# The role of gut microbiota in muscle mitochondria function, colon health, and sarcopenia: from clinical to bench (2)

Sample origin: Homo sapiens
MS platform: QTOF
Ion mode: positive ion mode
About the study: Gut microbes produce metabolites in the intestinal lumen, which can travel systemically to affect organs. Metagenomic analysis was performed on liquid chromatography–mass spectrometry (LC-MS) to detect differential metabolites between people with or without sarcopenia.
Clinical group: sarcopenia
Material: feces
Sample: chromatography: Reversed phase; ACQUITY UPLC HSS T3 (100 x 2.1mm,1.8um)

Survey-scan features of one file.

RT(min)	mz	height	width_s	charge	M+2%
4.42	302.987	5.0e2	3	-	-
4.42	309.167	4.3e2	19	-	-
4.43	533.339	3.9e2	2	-	-
4.43	95.049	3.3e2	5	-	-
4.43	100.076	2.7e2	4	-	-
4.43	591.316	9.3e2	6	1	-
4.44	123.081	4.2e2	2	-	-
4.44	213.149	2.9e2	5	-	-
4.45	307.151	4.2e2	12	-	-
4.45	197.153	3.0e2	3	-	-
4.45	109.064	2.8e2	3	-	-
4.48	282.211	3.8e2	3	-	-
4.48	76.077	3.2e2	2	-	-
4.48	163.093	1.0e3	3	-	-
4.48	495.281	9.5e2	2	-	-
4.48	472.293	8.4e2	2	-	-
4.48	135.098	8.4e2	3	-	-
4.48	195.139	7.7e2	13	-	-
4.48	162.087	7.6e2	3	-	-
4.48	134.091	6.5e2	2	-	-
4.48	258.129	5.5e2	2	-	-
4.48	133.085	4.6e2	2	-	-
4.48	147.098	4.2e2	2	-	-
4.48	164.104	2.7e2	2	-	-
4.48	72.938	2.6e2	4	-	-
4.49	304.121	8.3e2	3	-	-
4.49	282.139	6.9e2	4	-	-
4.49	446.258	3.8e2	3	-	-
4.51	306.264	6.8e2	4	-	-
4.51	281.114	5.8e2	2	-	-
4.51	111.080	3.2e2	2	-	-
4.51	314.194	2.5e2	3	-	-
4.52	285.076	9.4e2	4	-	-
4.52	165.128	5.3e2	4	-	-
4.52	373.173	4.1e2	5	-	-
4.53	333.180	5.0e2	10	-	-
4.53	281.175	4.5e2	11	-	-
4.53	355.170	2.9e2	8	-	-
4.54	251.126	6.6e2	11	-	-
4.55	416.197	6.5e2	3	-	-
4.55	235.132	6.5e2	49	-	-
4.55	323.183	4.7e2	10	-	-
4.55	197.153	4.6e2	9	-	-
4.55	179.107	4.3e2	8	-	-
4.55	310.203	3.5e2	7	-	-
4.55	109.065	2.6e2	3	-	-
4.56	211.133	8.9e2	8	-	-
4.56	262.981	5.3e2	33	-	-
4.56	277.141	4.8e2	30	-	-
4.56	197.117	4.5e2	10	-	-
4.56	294.137	4.4e2	4	-	-
4.56	127.076	3.6e2	11	-	-
4.56	123.081	3.6e2	10	-	-
4.57	351.191	1.3e3	5	1	-
4.57	219.138	3.0e2	8	-	-
4.57	312.217	5.3e2	7	-	-
4.57	308.185	5.1e2	4	-	-
4.57	213.149	5.0e2	9	-	-
4.57	267.158	5.0e2	11	-	-
4.57	113.060	4.6e2	15	-	-
4.57	332.206	4.5e2	34	-	-
4.57	316.154	4.1e2	2	-	-
4.57	338.160	2.7e2	4	-	-
4.58	95.086	4.6e2	11	-	-
4.58	100.076	3.1e2	7	-	-
4.59	309.167	4.4e2	10	-	-
4.59	107.967	4.0e2	17	-	-
4.59	639.300	3.8e2	4	-	-
4.59	311.146	2.9e2	8	-	-
4.60	199.133	3.6e2	16	-	-
4.60	342.227	3.0e2	3	-	-
4.60	167.106	2.8e2	2	-	-
4.61	181.024	9.4e2	3	-	-
4.61	354.191	3.9e2	2	-	-
4.62	151.096	1.2e3	4	-	-
4.62	607.311	1.0e3	10	1	-
4.62	224.186	7.2e2	4	-	-
4.62	133.086	6.4e2	4	-	-
4.62	193.122	4.5e2	9	-	-
4.62	339.178	4.4e2	10	-	-
4.62	301.154	3.2e2	2	-	-
4.62	245.115	5.4e2	4	-	-
4.62	325.155	4.4e2	5	-	-
4.62	180.101	3.6e2	6	-	-
4.62	361.161	3.3e2	3	-	-
4.63	211.096	3.7e2	2	-	-
4.63	363.177	3.3e2	7	-	-
4.63	381.187	2.9e2	2	-	-
4.64	307.151	3.9e2	9	-	-
4.65	191.070	8.0e2	3	-	-
4.65	399.141	7.7e2	2	-	-
4.65	349.198	4.5e2	18	-	-
4.65	342.310	4.2e2	2	-	-
4.65	237.110	3.9e2	10	-	-
4.65	235.096	3.6e2	2	-	-
4.65	639.298	3.2e2	2	-	-
4.66	309.205	6.8e2	13	-	-
4.66	338.968	4.6e2	17	-	-
4.66	95.049	4.2e2	9	-	-
4.67	357.141	1.1e3	3	-	-
4.67	269.174	5.9e2	5	-	-
4.67	367.209	4.4e2	13	-	-
4.67	291.157	6.9e2	2	-	-
4.67	573.270	5.0e2	2	-	-
4.69	205.060	1.2e3	2	-	-
4.73	315.136	1.0e3	5	-	-
4.73	635.280	5.4e2	6	-	-
4.73	343.165	5.0e2	15	-	-
4.75	341.147	8.1e2	3	-	-
4.77	595.328	3.7e2	9	-	-
4.77	301.105	4.4e2	2	-	-
4.80	444.295	3.3e2	3	-	-
4.80	102.969	3.0e2	3	-	-
4.82	587.285	3.4e2	5	-	-
4.86	733.378	6.4e2	3	-	-
4.86	265.141	3.0e2	2	-	-
4.86	107.967	2.7e2	7	-	-
4.87	211.169	3.2e2	4	-	-
4.89	130.159	3.6e2	11	-	-
4.90	175.028	3.4e2	9	-	-
4.93	209.104	1.2e3	3	-	-
4.93	301.154	9.5e2	3	-	-
4.93	403.162	5.5e2	2	-	-
4.93	232.094	5.0e2	2	-	-
4.93	240.123	4.5e2	2	-	-
4.96	351.191	5.9e2	5	-	-
4.97	255.065	2.9e2	2	-	-
4.98	277.141	3.1e2	29	-	-
4.98	307.151	2.4e2	3	-	-
4.99	237.148	5.9e2	43	-	-
4.99	186.119	4.6e2	57	-	-
4.99	448.341	3.6e2	2	-	-
5.01	82.998	4.0e2	29	-	-
5.02	195.138	1.0e3	27	-	-
5.02	253.180	3.8e2	4	-	-
5.03	331.165	5.1e2	4	-	-
5.03	400.269	4.7e2	4	-	-
5.03	221.116	4.3e2	25	-	-
5.04	309.205	9.8e2	39	-	-
5.04	255.159	5.1e2	53	-	-
5.04	396.271	4.1e2	4	-	-
5.04	127.075	3.7e2	11	-	-
5.04	199.133	3.1e2	13	-	-
5.04	130.159	2.9e2	5	-	-
5.05	385.175	5.0e2	7	-	-
5.05	193.122	3.5e2	9	-	-
5.05	283.190	3.5e2	8	-	-
5.05	291.195	3.3e2	10	-	-
5.06	181.123	5.2e2	34	-	-
5.06	241.144	2.9e2	8	-	-
5.07	307.189	6.7e2	8	-	-
5.07	99.044	3.8e2	13	-	-
5.07	267.120	3.2e2	5	-	-
5.07	213.149	5.5e2	55	-	-
5.07	243.159	3.3e2	5	-	-
5.07	363.178	2.5e2	4	-	-
5.08	333.181	1.1e3	3	-	-
5.08	113.060	4.5e2	33	-	-
5.09	95.049	3.4e2	6	-	-
5.09	223.132	2.9e2	5	-	-
5.10	107.070	7.0e2	31	-	-
5.10	338.967	5.3e2	30	-	-
5.10	434.207	2.9e2	2	-	-
5.11	381.310	5.3e2	3	-	-
5.11	159.992	3.3e2	4	-	-
5.11	414.336	6.4e2	3	-	-
5.11	432.347	5.7e2	3	-	-
5.11	295.152	5.4e2	50	-	-
5.12	494.292	7.9e2	2	-	-
5.12	265.141	5.7e2	43	-	-
5.13	291.166	3.1e2	4	-	-
5.13	293.136	3.0e2	10	-	-
5.14	98.070	1.1e3	4	-	-
5.14	146.071	5.7e2	3	-	-
5.15	635.164	1.0e3	3	-	-
5.15	242.129	8.4e2	2	-	-
5.15	345.051	7.5e2	3	-	-
5.16	114.064	8.9e2	3	-	-
5.16	259.096	6.2e2	3	-	-
5.16	349.198	5.8e2	54	-	-
5.16	349.175	5.1e2	4	-	-
5.16	372.346	3.9e2	2	-	-
5.19	345.096	1.3e3	3	-	-
5.19	235.131	6.4e2	40	-	-
5.19	95.049	3.7e2	4	-	-
5.20	225.148	7.7e2	15	-	-
5.20	339.178	6.2e2	8	-	-
5.20	342.227	5.3e2	60	-	-
5.20	242.175	3.4e2	2	-	-
5.21	266.101	3.6e2	2	-	-
5.21	355.167	3.2e2	2	-	-
5.21	387.189	7.0e2	3	-	-
5.21	728.396	6.3e2	2	-	-
5.21	261.101	4.3e2	26	-	-
5.21	193.122	3.6e2	5	-	-
5.21	107.967	3.6e2	14	-	-
5.21	269.136	2.9e2	6	-	-
5.22	429.261	1.3e3	4	-	-
5.22	279.121	3.7e2	2	-	-
5.22	307.152	3.4e2	7	-	-
5.24	253.180	3.7e2	9	-	-
5.26	706.358	8.0e2	4	1	-
5.26	182.081	5.1e2	3	-	-
5.26	319.164	4.9e2	4	-	-
5.26	267.196	1.0e3	33	-	-
5.26	81.070	6.0e2	25	-	-
5.26	95.086	5.2e2	76	-	-
5.26	329.102	4.4e2	2	-	-
5.26	315.134	4.3e2	3	-	-
5.26	607.251	3.8e2	3	-	-
5.26	293.136	2.8e2	6	-	-
5.27	325.199	1.3e3	4	-	-
5.27	365.193	8.6e2	8	-	-
5.27	285.206	5.9e2	5	-	-
5.27	253.142	5.3e2	44	-	-
5.27	355.262	5.1e2	3	-	-
5.27	207.138	3.0e2	6	-	-
5.28	251.163	7.0e2	33	-	-
5.28	267.158	6.5e2	36	-	-
5.28	269.174	4.4e2	28	-	-
5.28	297.168	3.6e2	25	-	-
5.28	309.167	3.6e2	37	-	-
5.28	91.055	2.8e2	4	-	-
5.29	283.190	6.0e2	18	-	-
5.29	211.169	5.8e2	23	-	-
5.29	127.076	4.5e2	21	-	-
5.29	329.152	4.1e2	2	-	-
5.29	183.139	3.5e2	3	-	-
5.29	85.065	3.3e2	10	-	-
5.29	418.212	2.9e2	3	-	-
5.29	223.133	2.9e2	4	-	-
5.29	529.888	2.8e2	2	-	-
5.30	219.066	7.8e2	3	-	-
5.30	331.115	6.1e2	2	-	-
5.30	377.279	5.2e2	3	-	-
5.30	321.168	5.1e2	41	-	-
5.30	309.087	4.4e2	3	-	-
5.31	268.085	4.2e2	2	-	-
5.31	411.192	3.6e2	2	-	-
5.31	397.183	3.6e2	2	-	-
5.31	99.980	3.3e2	12	-	-
5.31	281.136	3.2e2	6	-	-
5.31	325.027	1.3e3	3	-	-
5.31	227.059	1.1e3	4	-	-
5.31	173.055	8.7e2	3	-	-
5.31	393.089	8.5e2	2	-	-
5.31	475.092	5.8e2	2	-	-
5.31	331.044	5.7e2	2	-	-
5.31	399.106	5.0e2	2	-	-
5.31	407.030	4.8e2	2	-	-
5.31	107.967	4.6e2	11	-	-
5.31	332.206	2.7e2	5	-	-
5.32	261.101	3.9e2	10	-	-
5.32	225.079	3.9e2	2	-	-
5.32	366.053	3.7e2	2	-	-
5.34	317.150	3.5e2	6	-	-
5.35	338.232	1.2e3	4	-	-
5.36	200.165	1.2e3	10	-	-
5.36	356.243	6.7e2	3	-	-
5.36	351.215	6.0e2	6	-	-
5.36	222.147	5.9e2	12	-	-
5.36	307.152	2.9e2	4	-	-
5.36	347.182	5.6e2	43	-	-
5.36	159.992	2.5e2	6	-	-
5.37	448.222	7.9e2	4	-	-
5.37	193.121	4.3e2	13	-	-
5.37	82.998	3.4e2	11	-	-
5.37	241.179	3.0e2	11	-	-
5.40	363.178	2.9e2	5	-	-
5.41	274.144	1.1e3	3	-	-
5.41	216.196	7.9e2	3	-	-
5.41	296.126	4.0e2	2	-	-
5.41	472.340	3.6e2	4	-	-
5.41	337.161	3.2e2	25	-	-
5.41	367.209	7.5e2	7	-	-
5.42	307.189	7.7e2	34	-	-
5.43	225.185	3.5e2	4	-	-
5.44	207.138	3.2e2	5	-	-
5.44	291.158	2.6e2	8	-	-
5.44	100.076	2.5e2	5	-	-
5.45	251.126	5.8e2	15	-	-
5.45	379.150	5.5e2	3	-	-
5.45	130.159	3.7e2	38	-	-
5.46	312.217	6.8e2	3	-	-
5.46	300.217	6.4e2	24	-	-
5.46	91.055	2.4e2	5	-	-
5.47	263.163	3.2e2	4	-	-
5.48	360.237	6.7e2	45	-	-
5.48	247.169	3.5e2	4	-	-
5.48	109.101	2.8e2	3	-	-
5.49	334.295	5.0e2	3	-	-
5.50	389.268	1.2e3	2	-	-
5.50	445.234	6.5e2	2	-	-
5.50	371.257	5.5e2	2	-	-
5.50	378.248	4.1e2	23	-	-
5.51	317.150	5.7e2	5	-	-
5.51	189.055	5.6e2	3	-	-
5.51	411.197	3.4e2	2	-	-
5.51	244.133	3.2e2	2	-	-
5.52	296.126	1.2e3	3	-	-
5.52	490.350	6.7e2	3	-	-
5.52	353.230	4.9e2	2	-	-
5.53	294.110	4.8e2	4	-	-
5.55	395.196	3.2e2	4	-	-
5.56	395.290	5.7e2	5	-	-
5.56	157.974	2.4e2	3	-	-
5.56	448.222	9.0e2	4	-	-
5.57	187.065	3.1e2	11	-	-
5.57	102.969	2.6e2	4	-	-
5.58	104.993	7.6e2	26	-	-
5.58	211.133	5.6e2	6	-	-
5.58	379.295	4.6e2	2	-	-
5.58	223.169	4.0e2	12	-	-
5.58	251.125	4.0e2	7	-	-
5.58	225.185	3.8e2	15	-	-
5.58	127.075	3.6e2	10	-	-
5.58	241.179	2.9e2	3	-	-
5.58	85.065	2.6e2	6	-	-
5.59	95.049	3.3e2	10	-	-
5.59	297.167	3.0e2	3	-	-
5.59	337.162	2.6e2	4	-	-
5.60	241.104	5.3e2	4	-	-
5.60	107.967	4.2e2	11	-	-
5.60	99.980	3.3e2	9	-	-
5.61	262.981	7.8e2	13	-	-
5.61	337.236	4.0e2	3	-	-
5.61	393.203	3.7e2	2	-	-
5.61	113.060	3.1e2	7	-	-
5.62	249.146	7.9e2	35	-	-
5.62	279.157	6.4e2	36	-	-
5.62	341.194	2.6e2	3	-	-
5.63	111.000	7.4e2	4	-	-
5.63	93.058	4.3e2	2	-	-
5.63	207.138	3.3e2	10	-	-
5.64	130.024	1.1e3	3	-	-
5.64	529.889	3.7e2	12	-	-
5.65	349.176	3.6e2	2	-	-
5.65	251.013	3.6e2	2	-	-
5.65	205.142	2.9e2	7	-	-
5.65	82.998	3.3e2	9	-	-
5.66	716.319	5.4e2	6	-	-
5.66	427.266	3.8e2	6	-	-
5.66	263.162	3.5e2	11	-	-
5.67	383.203	3.8e2	32	-	-
5.68	338.967	6.9e2	23	-	-
5.69	240.987	3.7e2	22	-	-
5.69	261.101	2.9e2	2	-	-
5.69	193.973	2.9e2	7	-	-
5.69	207.159	2.7e2	2	-	-
5.70	175.028	2.4e2	5	-	-
5.70	329.101	4.5e2	2	-	-
5.70	365.171	4.0e2	5	-	-
5.70	211.169	2.4e2	5	-	-
5.71	335.159	1.1e3	6	-	-
5.71	319.165	6.0e2	26	-	-
5.71	361.285	5.3e2	8	-	-
5.71	317.150	3.8e2	2	-	-
5.72	239.164	6.7e2	47	-	-
5.73	204.099	8.8e2	4	-	-
5.73	220.094	5.9e2	3	-	-
5.75	897.519	8.6e2	3	1	-
5.75	532.227	3.5e2	2	-	-
5.75	781.558	3.2e2	2	-	-
5.75	516.253	7.4e2	3	-	-
5.76	274.144	9.9e2	5	-	-
5.78	412.306	4.8e2	5	-	-
5.79	837.546	7.7e2	3	1	-
5.79	445.235	4.9e2	5	-	-
5.79	371.257	3.6e2	3	-	-
5.80	209.154	8.3e2	48	-	-
5.80	317.150	3.8e2	4	-	-
5.80	339.177	3.2e2	12	-	-
5.80	227.164	9.3e2	12	-	-
5.80	418.212	6.6e2	21	-	-
5.81	835.530	8.4e2	5	1	-
5.81	295.020	4.6e2	2	-	-
5.82	158.997	5.1e2	65	-	-
5.82	329.149	3.7e2	2	-	-
5.83	251.163	4.1e2	14	-	-
5.83	99.044	2.4e2	4	-	-
5.84	382.153	7.6e2	2	-	-
5.84	187.064	3.7e2	4	-	-
5.84	130.159	3.2e2	5	-	-
5.85	448.222	5.5e2	8	-	-
5.85	428.299	4.3e2	2	-	-
5.85	247.169	4.2e2	27	-	-
5.85	383.203	3.9e2	24	-	-
5.85	127.075	3.4e2	12	-	-
5.85	269.173	2.5e2	4	-	-
5.86	309.167	3.1e2	9	-	-
5.87	389.268	8.8e2	3	-	-
5.87	348.274	7.2e2	3	-	-
5.87	113.060	2.6e2	8	-	-
5.88	434.207	3.4e2	2	-	-
5.88	293.173	3.0e2	4	-	-
5.89	769.244	5.8e2	3	-	-
5.89	225.185	4.4e2	22	-	-
5.89	321.145	4.1e2	2	-	-
5.89	378.248	3.9e2	32	-	-
5.89	253.180	3.7e2	25	-	-
